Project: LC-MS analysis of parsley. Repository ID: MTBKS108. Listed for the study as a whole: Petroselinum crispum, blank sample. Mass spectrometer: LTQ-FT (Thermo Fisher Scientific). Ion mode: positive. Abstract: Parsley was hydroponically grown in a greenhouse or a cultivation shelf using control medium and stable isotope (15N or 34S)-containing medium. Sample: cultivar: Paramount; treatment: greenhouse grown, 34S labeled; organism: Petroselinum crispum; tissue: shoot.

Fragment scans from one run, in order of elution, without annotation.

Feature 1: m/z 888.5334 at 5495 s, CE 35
# Dominant (>25%)
530.4438, 529.5524, 674.3065, 804.5360, 661.1202, 692.5746, 829.6155, 500.9817, 411.1923, 491.7388, 377.1121
# Intermediate (5-25%)
512.1973, 539.4535, 871.5251, 633.2657, 845.1506, 836.1750, 562.4263, 368.2326, 693.7084, 615.7757, 797.6484

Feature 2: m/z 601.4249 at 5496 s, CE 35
# Dominant (>25%)
583.3235
# Intermediate (5-25%)
411.3422, 565.3380, 323.2384, 301.2410, 542.8530, 557.1447, 273.2965
# Minor (<5%)
409.3174, 298.9561, 415.1303, 559.4890, 321.2842, 445.4055, 569.0819, 294.9408

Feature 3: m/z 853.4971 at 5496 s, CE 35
# Dominant (>25%)
505.2269, 793.5139, 747.1951, 779.4659, 439.8071, 417.4030
# Intermediate (5-25%)
491.3262, 673.3223, 743.7266, 658.3391, 655.3642, 499.1304, 663.6003, 507.3093, 381.1487, 817.5068, 443.4420, 659.6086, 820.9910, 313.3025, 668.1898, 523.5590

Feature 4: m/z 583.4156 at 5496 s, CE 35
# Dominant (>25%)
565.4903
# Intermediate (5-25%)
491.3819, 525.4104, 221.0702, 547.4362, 287.2834
# Minor (<5%)
283.1321, 361.1526, 375.3872, 277.2863, 355.2095, 235.2410, 223.2442, 509.2837, 425.5189, 319.2109, 523.5094

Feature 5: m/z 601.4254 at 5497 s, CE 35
# Dominant (>25%)
583.4386, 565.4952, 582.6929
# Intermediate (5-25%)
411.3405, 509.6070, 558.3052, 415.2957, 439.1679, 215.1875, 221.1711, 263.1271, 375.3413, 293.2569, 253.0816, 429.4262, 559.4916, 343.3197, 209.1034, 339.3508, 527.3481, 491.3847
# Minor (<5%)
223.0580

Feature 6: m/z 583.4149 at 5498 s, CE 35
# Dominant (>25%)
565.5026
# Intermediate (5-25%)
491.3922, 564.8453, 483.4786, 547.3492, 343.2999, 345.2364, 509.4068, 221.2018, 523.3394, 273.3317, 361.2715, 431.4188, 169.1488, 359.2295, 265.3221, 403.3538, 357.3615, 507.3814, 211.0585, 375.2204
# Minor (<5%)
301.2211

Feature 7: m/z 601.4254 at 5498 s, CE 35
# Dominant (>25%)
584.3082, 566.7114
# Intermediate (5-25%)
225.1058, 474.3448, 263.0137, 414.4912, 492.3276, 371.8719, 438.4257, 502.4536, 362.4160, 221.0741, 559.2554, 283.0028, 412.4952, 491.4225, 522.7982, 197.1924, 344.2262, 191.0956, 434.2200, 394.8839

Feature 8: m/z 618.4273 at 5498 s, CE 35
# Dominant (>25%)
601.4276, 583.3229, 221.1691, 565.5644, 415.3109
# Intermediate (5-25%)
478.5461, 379.2570, 271.0767, 255.3148, 226.1254, 233.1593, 287.2136, 360.4109, 235.2732, 274.2750, 263.2589, 298.1854, 375.3744, 550.5367, 444.4315, 401.3721, 197.1611

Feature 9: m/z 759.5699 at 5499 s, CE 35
# Dominant (>25%)
741.4962, 715.2529, 685.3486, 497.2678, 713.4457, 561.2619, 584.5037, 617.7025, 515.7018
# Intermediate (5-25%)
727.0662, 627.4890, 478.3892, 325.2783, 742.1672, 597.4413, 559.2653, 224.2737, 476.2767, 409.3589, 625.3926, 723.6555, 329.0352

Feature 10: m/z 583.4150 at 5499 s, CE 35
# Dominant (>25%)
565.4046
# Intermediate (5-25%)
547.5464, 491.3964, 525.4047, 429.4622, 221.1686, 375.4083, 331.4074, 247.2863
# Minor (<5%)
361.3889, 349.2628, 225.1536, 273.1100, 403.2905, 509.3076

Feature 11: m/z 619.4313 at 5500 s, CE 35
# Dominant (>25%)
583.4811, 601.5056
# Intermediate (5-25%)
491.5251, 415.2626, 234.1043, 478.3755, 488.9845, 208.8951, 256.1776, 428.2593, 221.0733, 361.1115, 236.9076, 297.3209, 559.0995, 586.3698, 326.2277, 314.3713, 270.0403, 312.3295, 261.2779, 249.0994

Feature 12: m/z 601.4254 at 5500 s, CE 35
# Dominant (>25%)
584.3117
# Intermediate (5-25%)
412.3505, 237.2377, 566.1420, 575.0596, 510.0698, 233.1678, 287.3053, 311.0535, 225.1034, 259.1973, 559.5824, 484.0870, 508.3464, 201.1066, 212.2646, 404.6556, 196.2193, 567.0414, 492.4694, 289.2109, 337.0285

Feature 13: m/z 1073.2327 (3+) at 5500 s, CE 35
# Dominant (>25%)
909.6080, 1293.1960, 1406.1677, 961.0122, 1470.4092, 774.5010, 1348.6864, 1237.4417, 888.1090, 1235.0653, 1462.9590, 1767.9366, 934.7542, 1447.0157, 702.6008, 1239.7351, 1083.4186, 1547.2092, 409.2551, 1092.8108, 1839.0055, 1511.3407

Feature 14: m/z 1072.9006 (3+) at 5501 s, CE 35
# Dominant (>25%)
1221.3248, 933.9709, 1235.4761, 1261.4524, 1293.3954, 1021.1582, 909.6075, 1082.5320, 1000.8593, 1031.1854, 1270.8723, 857.5148, 675.4778, 1513.9811, 1462.3121, 961.9015, 1311.6044, 761.9686
# Intermediate (5-25%)
1033.2405, 1252.3766, 779.6511, 1397.5186

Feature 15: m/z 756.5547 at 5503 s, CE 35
# Dominant (>25%)
502.2211, 519.1511, 496.5731, 581.2000, 691.3989, 295.2700, 255.1454, 573.5134, 660.6096
# Intermediate (5-25%)
364.1236, 365.4251, 476.7845, 459.3307, 654.0200, 479.0692, 281.0667, 505.4221, 623.1078, 293.9971, 723.3295, 429.1128, 411.2656

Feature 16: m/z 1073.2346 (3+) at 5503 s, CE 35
# Dominant (>25%)
909.5276, 1235.3927, 1215.5941, 1236.0641, 1221.8167, 1356.7659, 1348.3167, 675.2955, 1033.4177, 432.3721, 1837.1013
# Intermediate (5-25%)
685.1547, 1163.6410, 1220.6044, 1357.6165, 1128.5056, 885.0382, 1692.0853, 774.4146, 783.0958, 960.6174, 1248.1501

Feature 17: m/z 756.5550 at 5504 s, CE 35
# Dominant (>25%)
496.4907, 500.5098, 478.5678, 738.3285
# Intermediate (5-25%)
575.5933, 589.0857, 709.9494, 382.8956, 559.1956, 573.5255, 737.4784, 543.0439, 330.8433, 349.3044, 591.5368, 311.1576, 498.0266, 668.2192, 674.9608, 395.2948, 425.2304, 237.2571

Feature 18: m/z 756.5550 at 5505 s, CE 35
# Dominant (>25%)
573.2184, 365.2730, 568.2716, 502.4575, 740.0819, 730.8793, 246.1334, 407.1818, 399.2125
# Intermediate (5-25%)
443.3522, 461.4777, 697.7776, 658.5410, 498.3901, 708.6832, 537.8224, 255.3025, 410.2388, 729.8417, 690.1968, 406.3162, 740.9339

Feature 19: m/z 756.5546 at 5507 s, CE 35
# Dominant (>25%)
496.2690, 738.4203, 500.4763, 478.4901, 644.5704, 374.0761, 739.2386, 609.2375, 421.9984
# Intermediate (5-25%)
578.6452, 307.3679, 573.7890, 681.1315, 581.1203, 594.3879, 322.3457, 643.2548, 713.7853, 702.8003, 692.3759, 398.1021, 711.5239

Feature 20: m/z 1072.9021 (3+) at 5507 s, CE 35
# Dominant (>25%)
1000.3326, 1406.1301, 1234.9658, 1220.4869, 1293.4786, 1236.1364, 685.1712, 1348.2021, 1382.9220, 1221.1320, 1225.8068, 1292.8044, 1256.2915
# Intermediate (5-25%)
1322.3204, 960.5815, 1031.0203, 857.1798, 1469.7216, 705.1594, 845.0222, 785.0908, 1215.5457

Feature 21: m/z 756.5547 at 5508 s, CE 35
# Dominant (>25%)
496.3244, 478.4682, 500.2629, 738.4416, 671.4581
# Intermediate (5-25%)
575.5754, 594.7277, 573.3378, 737.4595, 600.3845, 547.4775, 466.2582, 591.4927, 702.5686, 719.4786, 627.3608, 628.5991, 479.5617, 419.2709, 518.1227, 545.4313, 726.8885

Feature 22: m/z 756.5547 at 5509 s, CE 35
# Dominant (>25%)
501.3895, 740.3067, 496.5762, 502.4191, 698.2175, 543.8878, 714.4529, 461.1038, 244.7744
# Intermediate (5-25%)
313.0266, 713.5485, 701.5042, 547.4330, 413.1287, 552.4183, 485.1808, 660.1302, 683.1336, 455.3444, 345.2213, 504.8180, 710.4357

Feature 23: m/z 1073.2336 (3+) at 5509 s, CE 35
# Dominant (>25%)
1220.6404, 1216.6190, 1446.0660, 1055.4967, 1031.2710, 1350.4382, 1000.4001, 1227.3527, 775.2180, 1128.6987, 1104.1431, 909.6085, 1056.5270, 1160.4033, 1461.6732, 1470.6965, 1037.1506
# Intermediate (5-25%)
1221.5217, 1001.8447, 960.5526, 1013.2853, 1523.2108

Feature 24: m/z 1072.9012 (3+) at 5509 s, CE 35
# Dominant (>25%)
1293.2789, 934.3372, 1347.3438, 497.3401, 1470.4684, 409.4103, 818.7317, 1280.6392, 1255.4916, 1220.4214
# Intermediate (5-25%)
850.6339, 1235.4421, 990.7872, 1054.2764, 1356.3994, 909.6332, 1819.8622, 1246.6428, 1056.0450, 789.1239, 680.2367, 1399.0345

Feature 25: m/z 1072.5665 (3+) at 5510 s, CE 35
# Dominant (>25%)
845.1921, 1300.8965, 999.8561, 1006.1768, 862.9995, 909.4878, 985.9133, 873.1687, 685.0993, 1083.0104, 1245.0317, 990.7312, 1356.7996, 933.9766
# Intermediate (5-25%)
498.5582, 675.7095, 1918.5422, 826.6499, 1036.6642, 974.3395, 1056.8812, 908.4338

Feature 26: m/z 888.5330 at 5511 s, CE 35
# Dominant (>25%)
529.3443, 673.3904
# Intermediate (5-25%)
511.5085, 655.4138, 691.4532, 870.4719
# Minor (<5%)
690.6701, 637.2294

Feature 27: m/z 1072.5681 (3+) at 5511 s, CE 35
# Dominant (>25%)
980.9844, 1292.8958, 1348.0956, 1091.5551, 1056.1785, 1220.0923, 925.0085, 792.7891, 499.5644, 1217.2012, 1033.0883, 1235.7778, 1215.2021, 1489.5131, 1258.6543, 908.5781, 1326.1261, 498.6857, 1031.4069, 994.5110, 1793.0577, 1053.4554

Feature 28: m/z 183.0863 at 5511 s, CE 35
# Dominant (>25%)
165.0041, 147.0195
# Intermediate (5-25%)
128.9580

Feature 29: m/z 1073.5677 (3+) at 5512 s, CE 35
# Dominant (>25%)
1000.6494, 1033.2114, 1220.9968, 1356.8275, 1235.4492, 909.6458, 1294.0865, 1393.2324, 1261.3448, 1256.4572, 1350.0258, 1216.6980, 1217.4915
# Intermediate (5-25%)
1092.5345, 1323.2399, 432.4725, 1548.1581, 991.1138, 1237.7604, 1471.4722, 1317.4562, 1447.4912

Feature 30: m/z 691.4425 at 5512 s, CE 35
# Dominant (>25%)
673.4656, 529.4827, 655.3562, 267.2546
# Intermediate (5-25%)
637.4000, 547.3687, 337.2942, 643.4462, 672.8614, 613.5247, 424.9703, 631.2978, 617.1622, 395.2589, 223.2176, 335.3888, 473.4363, 413.3804, 599.3864, 261.1990, 339.2311, 443.2525

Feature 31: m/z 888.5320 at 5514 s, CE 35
# Dominant (>25%)
529.4252, 673.4086
# Intermediate (5-25%)
691.6369, 852.4338, 511.3118, 437.2673

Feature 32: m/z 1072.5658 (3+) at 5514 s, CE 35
# Dominant (>25%)
1292.7590, 1101.7921, 1220.8947, 497.3405, 1216.1509, 1006.2480, 1566.6451, 974.0662, 555.6133
# Intermediate (5-25%)
1013.0310, 597.4221, 496.3872, 775.7850, 507.3522, 1492.6979, 1321.6829, 498.1976, 1234.7704, 1293.6362, 1348.7516, 880.3885, 1053.8032

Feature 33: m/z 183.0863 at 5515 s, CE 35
# Dominant (>25%)
164.9416, 147.0741
# Intermediate (5-25%)
129.0006

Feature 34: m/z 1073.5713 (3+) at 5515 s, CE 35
# Dominant (>25%)
1406.3307, 934.1606, 925.4694, 1221.7177, 960.5541, 1371.7030, 1256.3292, 1128.0684, 909.2109, 1031.2087, 1350.4225, 1449.2280, 1349.3391, 1000.5781, 1093.0081, 1156.9701, 1470.7877, 884.7041, 1237.2460, 1593.0337, 489.6302, 1548.9039

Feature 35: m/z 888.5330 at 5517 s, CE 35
# Dominant (>25%)
529.5436, 673.3094
# Intermediate (5-25%)
691.3651, 511.4749
# Minor (<5%)
637.4978, 473.3161, 870.6607

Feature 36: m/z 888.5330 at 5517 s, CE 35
# Dominant (>25%)
530.5406, 674.2885, 871.0909
# Intermediate (5-25%)
853.9859, 529.5446, 512.4581, 538.6661, 639.5465, 403.2931, 549.2087, 692.8873, 413.1401, 656.0573, 692.2868, 705.9227, 830.8506, 372.0671, 845.7798, 836.5252, 309.0452, 473.6564, 871.8974

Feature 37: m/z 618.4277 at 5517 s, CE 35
# Dominant (>25%)
582.3765, 600.2630, 255.1550, 414.2723, 490.3532
# Intermediate (5-25%)
221.0878, 225.1442, 233.1694, 209.0258, 567.3847, 520.4567, 286.1895, 299.3265, 383.3130, 508.5656, 261.2672, 213.1749, 401.3326, 223.0905, 365.2625, 207.1044, 345.2720

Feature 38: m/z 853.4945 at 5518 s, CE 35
# Dominant (>25%)
505.2263, 835.1555, 421.2178, 835.7677, 809.3607, 681.0679, 673.1946, 655.3701, 656.6844, 804.5842, 825.5980, 587.6223
# Intermediate (5-25%)
477.1760, 781.4991, 565.6841, 591.3638, 817.8587, 803.6400, 249.1268, 792.3187, 662.7593, 475.2511

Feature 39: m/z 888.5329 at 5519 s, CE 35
# Dominant (>25%)
530.1392, 674.3245, 871.2707
# Intermediate (5-25%)
821.9588, 673.1809, 512.4001, 829.2316, 530.9006, 692.3954, 582.3621, 845.4553, 545.0873, 576.5466, 872.1452, 549.5008, 540.9927, 380.4261, 600.4926, 758.6926, 633.2183, 645.3200, 443.2655

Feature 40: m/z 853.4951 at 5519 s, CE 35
# Dominant (>25%)
835.4573, 591.2170, 477.9598, 423.3176, 529.1086, 691.2950, 763.7017, 504.2841, 505.2332, 501.7292, 699.3859, 723.6877, 589.5346
# Intermediate (5-25%)
515.6747, 263.2473, 767.3439, 593.4766, 689.4604, 795.6831, 487.8577, 513.3790, 367.1805

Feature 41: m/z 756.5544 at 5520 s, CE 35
# Dominant (>25%)
500.5630, 496.4014
# Intermediate (5-25%)
355.3079, 267.3069, 725.6868, 729.2782, 721.3746, 409.3082, 711.5177, 423.1606, 313.2213, 699.7462, 478.4882, 413.2219, 738.8092, 501.5085, 623.9904, 494.5654, 715.8734, 517.2443, 600.5756, 566.5815

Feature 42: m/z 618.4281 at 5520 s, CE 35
# Dominant (>25%)
582.2888, 600.4861, 383.3242, 414.3748
# Intermediate (5-25%)
225.2400, 365.3687, 255.2252, 567.4160, 263.2164, 489.9872, 233.2266, 221.2446, 399.1342, 360.2999, 289.1574, 564.3723, 273.2315, 287.3060, 334.3108, 325.3099, 429.3469, 599.8093

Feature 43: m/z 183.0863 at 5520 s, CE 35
# Dominant (>25%)
164.9747, 146.9806
# Intermediate (5-25%)
129.0034

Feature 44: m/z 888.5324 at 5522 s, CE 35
# Dominant (>25%)
674.4647, 529.4712, 530.4619
# Intermediate (5-25%)
743.0699, 476.3052, 474.5632, 845.5855, 672.4827, 656.4339, 437.2711, 819.1957, 870.6323, 552.5404, 477.5046, 659.8163, 854.4492, 511.3875, 581.4439, 519.2726, 327.3843, 638.7812, 663.6209

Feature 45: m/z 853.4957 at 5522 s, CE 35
# Dominant (>25%)
439.1655, 505.2401, 501.1209, 782.5313, 817.4902, 747.6897, 423.3420, 794.1439, 681.6885, 651.8588, 805.8657, 254.9529, 624.5877, 733.5950, 765.1995
# Intermediate (5-25%)
701.0884, 544.0731, 541.4426, 427.2805, 487.4703, 527.7321, 807.5854

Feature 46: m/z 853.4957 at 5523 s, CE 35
# Dominant (>25%)
530.4304, 837.4019, 635.6097, 821.8021, 818.6830, 692.1851, 562.2043, 808.6605, 722.1735, 736.4526, 792.3674, 392.3603, 569.9131, 836.2751, 506.3306, 446.2947, 795.4750, 524.1980, 488.2752, 406.1553, 578.2900, 665.6579

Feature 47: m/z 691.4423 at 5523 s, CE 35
# Dominant (>25%)
673.4974, 529.4019, 655.4211
# Intermediate (5-25%)
547.5765, 369.2479, 637.4880, 351.2516, 411.2708, 617.1573, 335.2031, 563.5500, 531.4103, 337.3685, 269.2555, 549.6227, 629.4396, 267.2200, 527.6068, 405.3035
# Minor (<5%)
239.0570, 487.3563, 599.4034

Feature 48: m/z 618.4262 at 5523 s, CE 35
# Dominant (>25%)
582.3762, 600.5101, 414.3648, 233.1063, 383.3810, 337.2986
# Intermediate (5-25%)
427.7702, 255.2041, 347.1826, 225.1947, 365.4280, 209.0410, 490.4543, 237.1288, 333.2421, 273.2853, 283.3413, 564.5275, 215.1880, 374.3843, 269.2936, 270.3347

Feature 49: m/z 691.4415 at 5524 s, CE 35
# Dominant (>25%)
673.3725, 529.3398, 655.3536
# Intermediate (5-25%)
267.2554, 527.3607, 411.2581, 547.3665, 339.3964, 575.2147, 261.1422, 335.3420, 437.3682, 443.3907, 413.3484, 637.5108, 531.4915, 613.6609, 375.3761, 341.3693, 473.6885, 601.1848, 587.5256

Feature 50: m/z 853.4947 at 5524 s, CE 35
# Dominant (>25%)
824.4947, 440.7365, 439.1462, 722.8572, 633.3633, 568.7140, 836.7339, 603.8342, 502.4534, 506.4604, 780.2349, 822.6330, 692.6331, 505.3401, 752.4332, 727.4418, 572.8159, 674.3001, 783.5034, 483.0547
# Intermediate (5-25%)
763.3479, 730.7908

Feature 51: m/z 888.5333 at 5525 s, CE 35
# Dominant (>25%)
531.5826, 675.3757, 786.8777, 530.3419, 571.1215, 635.5626, 613.7578
# Intermediate (5-25%)
657.4545, 808.7396, 790.6566, 551.6248, 638.3412, 872.1065, 728.4588, 539.0502, 588.1503, 710.7335, 576.6332, 614.6974, 778.4607, 756.5058, 516.5213

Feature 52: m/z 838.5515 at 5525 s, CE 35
# Dominant (>25%)
313.3404, 541.2919, 575.5451, 337.3417, 565.3443
# Intermediate (5-25%)
803.4633, 821.4031, 467.1668
# Minor (<5%)
577.2485, 331.2548, 820.2914

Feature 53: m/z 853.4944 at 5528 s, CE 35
# Dominant (>25%)
505.4108, 564.1673, 782.3690, 506.0923, 754.5687, 632.2172, 836.6221, 726.6607, 422.4581, 582.2601, 314.0436, 783.6190, 535.3650, 580.1844, 628.7360, 338.1365, 424.3631, 682.5091, 474.4676, 574.4179, 394.9619, 806.4399

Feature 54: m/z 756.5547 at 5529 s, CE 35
# Dominant (>25%)
478.3315, 496.4158, 500.4769
# Intermediate (5-25%)
535.3255, 527.3831, 737.4950, 517.5276, 380.9530, 518.5015, 271.9764, 592.4335, 552.1899, 615.3104, 483.2922, 696.6558, 252.2327, 473.0253, 591.6890, 471.3497, 730.2547, 576.8256, 424.4652

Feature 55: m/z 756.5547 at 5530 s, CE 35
# Dominant (>25%)
496.3574, 478.4339, 740.5456, 722.6215, 723.6642, 497.3965, 596.6202, 501.4955
# Intermediate (5-25%)
577.5092, 421.0010, 561.4497, 520.0392, 739.4276, 281.0430, 573.2411, 439.2233, 444.0842, 243.9872, 480.6603, 684.5495, 502.4521, 479.2236

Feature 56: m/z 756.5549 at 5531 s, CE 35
# Dominant (>25%)
500.4739, 478.4771, 496.4138, 287.2045, 527.6232, 692.3151, 739.2545, 545.4157, 671.0255, 619.5888
# Intermediate (5-25%)
513.2610, 559.4855, 403.1809, 738.5239, 552.6426, 556.4899, 533.4007, 520.1777, 680.4824, 518.5212, 608.4506, 637.6614

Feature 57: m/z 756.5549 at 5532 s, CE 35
# Dominant (>25%)
496.4199, 502.4939, 461.3364, 478.1676, 500.9232, 590.6058, 573.4656
# Intermediate (5-25%)
610.4002, 513.5609, 641.5310, 565.4648, 421.3041, 740.6231, 413.4095, 624.4843, 524.6515, 738.2697, 511.5625, 281.1415, 466.7966, 425.7809, 479.4144

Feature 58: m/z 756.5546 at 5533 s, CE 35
# Dominant (>25%)
496.4245, 500.3889, 478.4260, 738.4364, 698.5176
# Intermediate (5-25%)
545.5198, 518.3224, 441.3321, 449.4098, 622.2277, 583.2806, 447.6999, 313.1335, 356.2728, 476.2218, 672.0112, 643.6485, 659.4958, 268.0142, 510.6201, 696.3257, 509.7949

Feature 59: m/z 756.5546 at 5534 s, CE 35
# Dominant (>25%)
502.9887, 478.3515, 519.3860, 496.2756, 498.3768, 722.1968, 740.1835, 697.7220, 359.2986, 496.8795, 633.3104, 677.5113, 556.2397, 404.3447, 500.1711
# Intermediate (5-25%)
443.4360, 504.2944, 520.1626, 360.4440, 281.0747, 371.0754, 479.4606

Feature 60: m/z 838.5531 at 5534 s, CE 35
# Dominant (>25%)
313.3169, 575.4775, 541.1785, 337.3614, 565.2274, 803.4434
# Intermediate (5-25%)
467.0793, 821.5787, 331.2357, 593.4501
# Minor (<5%)
577.3196
